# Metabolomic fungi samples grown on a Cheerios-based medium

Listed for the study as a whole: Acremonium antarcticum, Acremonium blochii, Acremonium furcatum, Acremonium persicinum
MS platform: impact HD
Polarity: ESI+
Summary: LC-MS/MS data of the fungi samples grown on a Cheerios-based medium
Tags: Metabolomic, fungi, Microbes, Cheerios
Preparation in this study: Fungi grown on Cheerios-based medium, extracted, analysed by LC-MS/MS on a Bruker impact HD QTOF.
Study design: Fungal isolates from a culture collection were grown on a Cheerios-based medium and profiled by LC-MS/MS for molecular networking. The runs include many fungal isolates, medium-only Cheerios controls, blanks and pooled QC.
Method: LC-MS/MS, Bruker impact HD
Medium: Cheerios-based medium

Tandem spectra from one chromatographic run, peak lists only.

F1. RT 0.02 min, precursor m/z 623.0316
289.9428: 83
331.9551: 94
351.9617: 61
393.9684: 153
413.9767: 83
415.9718: 76
455.9881: 122
457.9821: 36
475.9933: 217
477.9883: 312
540.0065: 821
541.0062: 117
558.0179: 234
559.0198: 37
623.0317: 1000

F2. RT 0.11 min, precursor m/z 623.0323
289.9424: 53
331.9544: 91
351.9625: 49
393.9702: 146
413.9752: 94
415.9727: 89
455.9850: 114
457.9821: 43
475.9932: 163
477.9901: 286
478.9854: 35
540.0057: 731
541.0090: 93
558.0178: 219
559.0165: 43
623.0325: 1000

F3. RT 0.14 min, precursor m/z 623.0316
289.9436: 59
290.9248: 44
329.9576: 41
331.9517: 50
351.9593: 66
353.9576: 40
393.9700: 156
413.9773: 115
415.9719: 109
455.9886: 142
457.9798: 41
475.9932: 144
477.9872: 354
540.0060: 812
541.0096: 113
558.0152: 299
623.0318: 1000

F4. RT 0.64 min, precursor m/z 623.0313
289.9458: 50
291.9366: 50
331.9524: 109
351.9579: 80
353.9582: 63
391.9763: 42
393.9717: 216
413.9786: 114
415.9756: 125
455.9881: 183
457.9847: 86
475.9910: 173
477.9898: 385
478.9915: 57
540.0079: 928
541.0093: 146
558.0155: 312
559.0213: 56
623.0311: 1000

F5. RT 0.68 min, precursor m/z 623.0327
289.9427: 59
331.9560: 102
351.9593: 63
393.9681: 184
413.9762: 145
415.9759: 94
455.9868: 167
457.9792: 55
475.9932: 197
477.9891: 377
540.0063: 775
541.0092: 98
558.0145: 312
559.0206: 46
623.0331: 1000

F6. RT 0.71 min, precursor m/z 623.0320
125.9922: 35
269.9353: 50
289.9427: 57
331.9534: 77
351.9596: 76
373.9708: 36
393.9687: 143
413.9776: 90
415.9733: 123
455.9889: 125
475.9934: 181
477.9883: 284
478.9863: 39
540.0055: 767
541.0054: 75
558.0185: 294
623.0331: 1000

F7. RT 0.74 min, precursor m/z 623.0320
269.9348: 50
289.9418: 74
331.9542: 85
351.9616: 52
353.9540: 44
373.9617: 46
393.9733: 135
413.9776: 103
415.9730: 117
455.9893: 156
457.9849: 38
475.9943: 154
477.9901: 274
540.0060: 798
541.0077: 108
558.0159: 316
623.0320: 1000

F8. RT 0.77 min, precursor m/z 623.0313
331.9557: 79
351.9582: 77
393.9710: 181
413.9754: 111
415.9733: 95
455.9871: 148
457.9831: 42
475.9918: 175
477.9877: 296
540.0061: 795
541.0073: 102
558.0156: 282
623.0326: 1000

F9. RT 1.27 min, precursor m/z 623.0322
125.9907: 47
289.9420: 62
292.9225: 42
311.9482: 44
331.9533: 97
351.9627: 66
353.9556: 42
393.9681: 165
413.9791: 118
415.9717: 101
455.9881: 225
457.9825: 73
475.9936: 170
477.9909: 337
540.0063: 973
541.0087: 89
558.0159: 353
559.0270: 42
623.0321: 1000

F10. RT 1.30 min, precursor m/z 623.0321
289.9430: 48
290.9270: 34
331.9525: 62
333.9482: 36
351.9590: 67
393.9695: 153
413.9767: 90
415.9734: 96
455.9854: 130
457.9810: 47
475.9942: 161
477.9879: 259
478.9912: 45
540.0058: 828
541.0107: 100
558.0167: 234
623.0314: 1000

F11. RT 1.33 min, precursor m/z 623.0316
125.9902: 47
289.9461: 38
311.9528: 36
331.9531: 89
351.9661: 50
391.9778: 36
393.9702: 193
413.9752: 118
415.9721: 111
455.9873: 159
457.9829: 48
475.9940: 163
477.9904: 247
540.0052: 754
541.0083: 89
558.0157: 245
623.0327: 1000

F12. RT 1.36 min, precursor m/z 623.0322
287.9485: 47
289.9443: 65
309.9528: 38
331.9523: 100
351.9642: 43
353.9560: 42
393.9725: 163
413.9782: 105
415.9726: 117
455.9850: 118
457.9852: 60
475.9922: 187
477.9889: 350
478.9836: 51
540.0062: 803
541.0062: 91
558.0167: 273
623.0323: 1000

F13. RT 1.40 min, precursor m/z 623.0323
269.9357: 62
331.9532: 75
333.9495: 43
351.9601: 59
391.9775: 34
393.9700: 180
413.9756: 97
415.9706: 90
455.9879: 129
457.9870: 67
475.9893: 143
477.9881: 324
478.9861: 40
540.0045: 717
541.0110: 99
558.0194: 215
623.0319: 1000

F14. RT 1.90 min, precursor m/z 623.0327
269.9389: 41
291.9407: 35
331.9542: 96
351.9598: 67
353.9553: 53
393.9704: 159
413.9756: 133
415.9724: 106
455.9884: 132
475.9937: 185
477.9881: 264
478.9960: 34
540.0057: 768
541.0092: 88
558.0157: 254
623.0312: 1000

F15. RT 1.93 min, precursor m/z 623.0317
287.9475: 45
289.9392: 38
331.9552: 76
333.9473: 43
351.9600: 75
353.9504: 44
393.9710: 203
395.9623: 44
413.9758: 108
415.9732: 112
455.9880: 138
457.9812: 43
475.9935: 224
477.9880: 282
478.9900: 45
540.0054: 745
541.0078: 96
558.0156: 314
623.0322: 1000

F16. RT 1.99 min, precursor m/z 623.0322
289.9427: 61
309.9534: 44
331.9547: 96
351.9593: 62
373.9648: 40
393.9703: 170
413.9769: 98
415.9721: 107
455.9868: 152
457.9872: 42
475.9918: 179
477.9877: 304
540.0062: 877
541.0081: 115
558.0154: 272
623.0333: 1000

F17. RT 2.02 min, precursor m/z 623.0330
289.9439: 36
331.9553: 86
351.9597: 72
353.9569: 37
373.9662: 43
393.9718: 125
413.9790: 98
415.9747: 88
455.9862: 145
457.9861: 54
475.9898: 218
477.9903: 354
540.0047: 828
541.0061: 90
558.0156: 254
623.0321: 1000

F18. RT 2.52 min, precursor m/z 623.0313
247.9302: 50
289.9412: 66
290.9278: 44
331.9538: 75
351.9630: 75
393.9701: 183
413.9774: 101
415.9742: 80
455.9865: 129
457.9811: 85
475.9916: 143
477.9932: 264
478.9852: 45
540.0067: 897
541.0079: 74
558.0175: 308
559.0212: 39
623.0327: 1000

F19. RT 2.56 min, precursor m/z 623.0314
269.9358: 41
289.9412: 39
290.9284: 40
329.9592: 47
331.9547: 58
351.9601: 78
393.9724: 129
413.9756: 79
415.9704: 106
455.9857: 150
457.9805: 44
475.9912: 102
477.9889: 316
540.0054: 742
541.0045: 84
558.0152: 252
623.0320: 1000

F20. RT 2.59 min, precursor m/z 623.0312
289.9462: 41
291.9380: 48
331.9529: 76
333.9468: 43
351.9591: 80
373.9642: 44
393.9687: 140
397.1361: 43
413.9751: 129
415.9719: 122
455.9871: 216
457.9826: 41
475.9919: 199
477.9909: 341
478.9834: 45
540.0063: 883
541.0089: 94
558.0161: 282
623.0334: 1000

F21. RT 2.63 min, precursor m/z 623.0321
289.9450: 48
331.9554: 85
351.9576: 49
393.9709: 138
413.9770: 153
415.9708: 115
455.9856: 127
457.9811: 50
475.9951: 162
477.9885: 336
478.9871: 74
540.0055: 909
541.0096: 104
558.0162: 239
623.0330: 1000

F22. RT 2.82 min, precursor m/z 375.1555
69.0323: 72
97.0684: 50
107.0529: 63
123.0789: 103
137.0980: 56
144.0793: 57
147.0432: 93
152.0717: 60
159.1154: 50
172.0379: 53
172.0739: 90
179.0680: 59
182.0598: 155
198.0546: 69
200.0719: 232
206.0818: 71
215.0745: 83
221.0444: 66
227.0879: 124
232.0964: 1000
233.0997: 73
259.0232: 53
321.0658: 56
323.0597: 55
327.0030: 120
328.0094: 66
329.0200: 57
329.0659: 53

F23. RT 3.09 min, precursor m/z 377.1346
123.0785: 75
152.0752: 48
156.0801: 238
167.0730: 47
172.0748: 135
182.0621: 98
184.0744: 435
185.0806: 94
194.0788: 52
200.0702: 378
206.0832: 48
216.1022: 992
217.1054: 151
232.0966: 1000
233.1001: 117

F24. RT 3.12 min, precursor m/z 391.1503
149.0237: 181
152.0705: 53
156.0796: 147
184.0753: 395
185.0785: 55
216.1019: 1000
217.1053: 163

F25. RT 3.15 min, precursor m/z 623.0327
264.1200: 71
288.0862: 62
291.9381: 38
331.9521: 80
351.9616: 68
393.9713: 140
413.9758: 93
415.9724: 114
455.9868: 161
457.9839: 44
475.9927: 180
477.9887: 272
478.9906: 48
540.0062: 769
541.0070: 126
558.0170: 282
602.0226: 41
623.0316: 1000

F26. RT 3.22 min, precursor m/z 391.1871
82.0285: 101
114.0538: 213
122.0948: 60
126.0539: 110
137.0587: 65
149.0220: 292
150.0277: 51
182.1172: 1000
183.1209: 87

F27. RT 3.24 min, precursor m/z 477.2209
123.0398: 159
123.0810: 124
137.0585: 157
147.1210: 116
182.1181: 151
187.1114: 116
216.1036: 146
232.0965: 156
249.1041: 124
250.1051: 997
251.1242: 404
253.1021: 130
253.1391: 198
267.0691: 144
268.0350: 188
283.0614: 801
284.0651: 195
293.1353: 127
295.0594: 289
295.1885: 1000
296.1946: 135
300.0637: 219
323.0537: 487
324.0562: 114
341.0675: 238
342.0708: 122
440.3044: 144
441.2658: 166

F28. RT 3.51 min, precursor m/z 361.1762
156.0809: 174
184.0752: 381
185.0788: 56
216.1018: 1000
217.1049: 143

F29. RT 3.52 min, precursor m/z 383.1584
97.0637: 41
123.0782: 85
179.0348: 209
181.0824: 44
209.0732: 50
247.1329: 60
284.0901: 1000
285.0401: 56
285.0931: 219
301.0341: 70
327.0577: 48
383.1582: 214

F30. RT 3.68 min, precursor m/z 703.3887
250.1047: 206
363.1896: 1000
364.1905: 177
365.1921: 44

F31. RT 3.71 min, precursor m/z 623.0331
237.1059: 36
247.9338: 37
289.9446: 67
329.9580: 40
331.9537: 69
351.9582: 89
393.9709: 145
413.9769: 122
415.9724: 90
455.9868: 182
475.9885: 121
477.9898: 305
478.9826: 41
540.0056: 825
541.0095: 107
558.0179: 286
623.0334: 1000

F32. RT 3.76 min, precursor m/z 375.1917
126.0545: 65
156.0813: 185
182.1171: 142
184.0751: 341
185.0783: 52
216.1024: 1000
217.1063: 134

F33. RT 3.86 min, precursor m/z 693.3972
84.0804: 67
253.0971: 397
254.0998: 59
255.1147: 82
281.0923: 1000
282.0956: 141
298.1186: 71
409.1876: 75
508.2576: 57
576.3167: 62
594.3281: 177
595.3294: 59
693.3973: 140

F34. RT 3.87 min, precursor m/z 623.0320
125.9931: 40
269.9383: 58
289.9429: 66
291.9391: 47
331.9521: 78
351.9602: 100
353.9568: 47
393.9715: 164
413.9774: 148
415.9722: 100
455.9875: 178
457.9796: 38
475.9939: 182
477.9909: 310
540.0050: 874
541.0082: 118
558.0150: 235
623.0327: 1000

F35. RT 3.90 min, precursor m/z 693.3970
84.0807: 97
251.2133: 52
253.0973: 474
254.1013: 78
255.1122: 442
256.1165: 50
269.2214: 42
281.0919: 1000
282.0954: 183
283.1080: 251
284.1135: 71
298.1176: 76
300.1339: 50
409.1868: 67
411.2016: 77
508.2549: 50
510.2718: 82
576.3211: 87
594.3323: 155
595.3344: 78
596.3436: 205
667.4185: 109
693.3978: 128

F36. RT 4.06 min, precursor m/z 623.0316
269.9346: 43
295.1505: 38
329.9586: 35
331.9556: 73
333.9499: 54
351.9592: 51
393.9726: 174
413.9762: 87
415.9719: 116
455.9880: 126
457.9802: 42
475.9928: 175
477.9893: 360
478.9830: 38
540.0058: 690
541.0088: 120
558.0133: 266
559.0196: 39
623.0321: 1000

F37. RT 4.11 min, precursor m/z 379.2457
123.0818: 58
344.0063: 46
359.0318: 46
377.0432: 53
377.2309: 1000
379.2456: 962

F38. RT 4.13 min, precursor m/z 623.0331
245.9349: 47
289.9431: 80
331.9520: 114
351.9581: 65
393.9661: 149
395.9644: 57
413.9769: 119
415.9729: 118
455.9861: 142
457.9826: 72
475.9934: 144
477.9873: 363
478.9973: 42
540.0058: 902
541.0067: 86
558.0168: 220
623.0328: 1000

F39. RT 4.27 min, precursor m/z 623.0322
237.1069: 43
289.9435: 86
290.9243: 44
293.1349: 37
309.1342: 41
329.9587: 39
331.9532: 100
351.9621: 54
353.2354: 75
353.9561: 39
393.9692: 144
395.9694: 49
413.9749: 112
415.9765: 75
455.9865: 181
457.9837: 47
475.9920: 150
477.9907: 316
478.9927: 44
540.0057: 825
541.0092: 84
558.0135: 319
623.0328: 1000

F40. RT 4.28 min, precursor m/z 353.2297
105.0688: 82
109.1027: 143
121.0666: 67
123.0385: 74
123.0800: 133
129.0467: 74
137.0593: 82
139.0760: 79
149.0936: 76
165.0875: 88
181.0847: 71
223.0890: 74
255.0655: 107
265.0657: 75
277.2162: 69
293.1739: 107
294.0530: 381
297.0412: 228
309.0768: 236
311.0542: 90
322.0459: 323
325.0350: 179
327.0877: 139
340.0593: 444
341.0615: 108
351.1765: 116
351.2082: 96
353.2286: 1000

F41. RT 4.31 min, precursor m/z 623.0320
123.0792: 47
289.9464: 65
290.9265: 44
331.9539: 84
351.9594: 65
354.9368: 45
373.9657: 67
393.9705: 150
413.9777: 119
415.9697: 108
455.9869: 220
475.9930: 184
477.9886: 328
478.9822: 66
540.0062: 968
541.0108: 115
558.0135: 315
623.0298: 1000

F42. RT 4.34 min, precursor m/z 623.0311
123.0408: 58
123.0815: 55
125.9901: 48
209.0782: 66
237.1098: 46
289.9453: 44
295.1175: 53
295.1537: 70
331.9526: 105
351.9601: 48
393.9714: 142
395.9642: 41
413.9767: 104
415.9707: 108
455.9854: 161
457.9815: 61
475.9938: 168
477.9875: 298
540.0062: 903
541.0131: 85
558.0164: 317
559.0244: 45
623.0298: 1000

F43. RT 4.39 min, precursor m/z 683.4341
86.0952: 519
168.1010: 262
185.1282: 414
186.1132: 214
219.1330: 532
227.1740: 207
253.1911: 496
272.1605: 301
281.1854: 1000
282.1890: 232
299.1978: 573
352.2222: 194
368.2193: 346
384.2866: 310
386.2287: 335
394.2709: 451
403.2562: 216
412.2817: 385
439.2521: 404
465.3070: 257
471.3179: 268
481.3008: 300
483.3213: 189
499.3121: 203
552.3405: 353
570.3494: 345
665.4281: 304
683.4354: 591

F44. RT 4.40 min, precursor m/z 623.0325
137.0550: 51
209.0775: 59
289.9420: 46
290.9285: 58
311.9461: 49
329.9569: 42
331.9535: 87
393.9723: 179
395.9669: 40
413.9747: 104
415.9753: 103
455.9869: 168
457.9825: 66
475.9921: 165
477.9885: 282
478.9788: 47
540.0078: 819
541.0084: 107
558.0173: 236
559.0156: 51
623.0311: 1000

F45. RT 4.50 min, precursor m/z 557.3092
97.0640: 68
113.0606: 98
121.0641: 74
123.0403: 167
123.0815: 100
133.0995: 63
137.0555: 68
139.0727: 71
151.1128: 77
179.0702: 74
179.1071: 67
181.0834: 141
195.0962: 71
237.1094: 71
241.1586: 74
251.1252: 80
295.1532: 100
311.1479: 75
325.0710: 118
329.1585: 67
379.1924: 269
507.2723: 78
525.2860: 219
526.2879: 72
539.3004: 1000
540.2997: 397
541.3112: 107
557.3127: 833

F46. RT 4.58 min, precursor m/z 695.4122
84.0794: 63
97.0649: 71
99.0421: 47
123.0417: 94
123.0799: 44
142.1567: 46
181.0831: 49
191.0672: 48
195.1003: 61
197.0764: 63
253.0971: 454
254.0999: 125
255.1131: 739
256.1156: 101
267.1183: 47
281.0913: 1000
282.0951: 180
298.1191: 50
323.1478: 63
329.1599: 47
335.1833: 41
385.1834: 42
395.3039: 57
508.2554: 52
578.3292: 68
579.3302: 84
649.4014: 44
677.3969: 75

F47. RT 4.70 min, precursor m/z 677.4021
84.0804: 68
253.0972: 596
253.2268: 40
254.1005: 89
255.1126: 67
281.0923: 1000
282.0954: 212
298.1187: 74
409.1881: 61
508.2557: 49
560.3251: 57
578.3335: 169
579.3364: 50
677.4037: 75

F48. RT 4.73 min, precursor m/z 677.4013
84.0809: 61
253.0972: 599
253.2275: 58
254.1003: 96
255.1125: 107
281.0919: 1000
282.0959: 209
298.1187: 89
409.1857: 55
560.3250: 54
578.3361: 135
579.3360: 52
677.4023: 65

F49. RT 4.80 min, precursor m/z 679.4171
84.0814: 57
142.1584: 46
253.2290: 67
255.1131: 1000
256.1169: 202
283.1081: 379
284.1101: 58
300.1353: 89
411.2037: 67
451.2934: 58
510.2719: 73
562.3420: 63
580.3497: 144
581.3550: 47
651.4235: 63
679.4203: 96

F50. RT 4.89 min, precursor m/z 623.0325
97.0637: 60
123.0427: 46
123.0780: 42
137.0564: 65
181.0862: 42
269.9350: 46
311.9487: 55
331.9530: 97
349.9622: 50
351.9641: 96
393.9692: 195
413.9787: 75
415.9724: 57
455.9876: 145
457.9744: 43
475.9937: 166
477.9881: 334
540.0052: 886
541.0084: 100
558.0176: 282
623.0328: 1000

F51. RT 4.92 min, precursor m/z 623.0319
97.0640: 40
123.0432: 65
125.9920: 45
137.0583: 56
139.0754: 38
287.9498: 40
289.9414: 46
295.1514: 44
309.1272: 36
323.1461: 44
329.9591: 64
331.9566: 63
333.9464: 37
351.9607: 77
353.9576: 42
393.9713: 184
395.9688: 36
413.9779: 115
415.9743: 143
455.9875: 134
457.9789: 45
475.9922: 169
476.9922: 43
477.9890: 322
540.0052: 738
541.0088: 110
558.0178: 287
623.0334: 1000
